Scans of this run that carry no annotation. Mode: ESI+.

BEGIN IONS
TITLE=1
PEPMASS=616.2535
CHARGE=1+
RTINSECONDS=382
98.0595 10
136.0612 18
164.0707 12
168.0797 7
182.0804 100
188.0687 5
208.1120 16
261.1071 8
263.1551 7
277.1206 24
278.1258 18
292.0959 10
303.1350 35
304.1348 6
332.1481 5
343.1656 52
349.1524 16
424.1837 6
426.1671 9
466.1983 92
484.2097 96
485.2135 13
END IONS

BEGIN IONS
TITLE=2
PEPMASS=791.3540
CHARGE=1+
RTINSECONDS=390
389.1474 100
425.1931 11
791.3489 18
END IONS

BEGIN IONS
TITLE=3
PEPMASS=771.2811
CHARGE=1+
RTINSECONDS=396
367.1656 5
405.1210 100
771.2700 18
END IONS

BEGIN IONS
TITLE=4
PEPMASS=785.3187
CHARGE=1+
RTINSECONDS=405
389.1475 25
419.1577 100
420.1604 5
785.3146 99
END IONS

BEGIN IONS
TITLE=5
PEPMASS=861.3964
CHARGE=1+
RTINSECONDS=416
389.1475 100
495.2351 40
861.3920 48
END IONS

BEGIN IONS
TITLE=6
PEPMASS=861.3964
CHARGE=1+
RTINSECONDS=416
389.1474 100
390.1507 6
427.1718 10
495.2350 13
END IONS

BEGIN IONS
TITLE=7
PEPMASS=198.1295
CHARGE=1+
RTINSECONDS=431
41.0383 34
43.0531 8
69.0695 84
103.0523 15
120.0800 8
124.0395 6
128.0628 9
130.0650 100
143.0862 8
154.0648 34
155.0707 8
155.0845 6
156.0784 14
166.0761 8
168.0806 57
169.0887 32
170.0970 8
181.0914 11
182.0947 14
183.1038 59
196.1107 14
198.1288 91
END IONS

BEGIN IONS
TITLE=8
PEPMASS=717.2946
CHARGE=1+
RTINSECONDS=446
160.0755 7
182.0807 25
226.1220 4
352.1414 35
366.1572 100
367.1615 7
END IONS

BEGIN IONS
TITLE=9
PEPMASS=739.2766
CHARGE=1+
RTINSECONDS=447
373.1155 52
374.1230 52
375.1311 22
387.1315 100
388.1393 87
389.1473 43
739.2723 20
END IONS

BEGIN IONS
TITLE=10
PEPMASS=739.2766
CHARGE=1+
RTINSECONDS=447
190.0474 5
204.0636 23
205.0705 8
373.1148 17
374.1233 65
375.1300 7
387.1313 30
388.1393 100
389.1463 13
END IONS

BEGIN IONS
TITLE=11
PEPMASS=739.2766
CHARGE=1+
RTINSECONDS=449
373.1154 13
374.1236 5
375.1318 5
387.1312 29
388.1397 9
389.1467 9
739.2729 100
END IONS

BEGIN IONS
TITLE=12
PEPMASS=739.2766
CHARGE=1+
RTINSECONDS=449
373.1160 59
374.1231 59
375.1309 29
387.1315 100
388.1400 99
389.1474 55
739.2719 19
END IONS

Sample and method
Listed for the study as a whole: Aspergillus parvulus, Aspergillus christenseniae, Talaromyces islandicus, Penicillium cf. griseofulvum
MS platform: 6545 Q-TOF LC/MS
Study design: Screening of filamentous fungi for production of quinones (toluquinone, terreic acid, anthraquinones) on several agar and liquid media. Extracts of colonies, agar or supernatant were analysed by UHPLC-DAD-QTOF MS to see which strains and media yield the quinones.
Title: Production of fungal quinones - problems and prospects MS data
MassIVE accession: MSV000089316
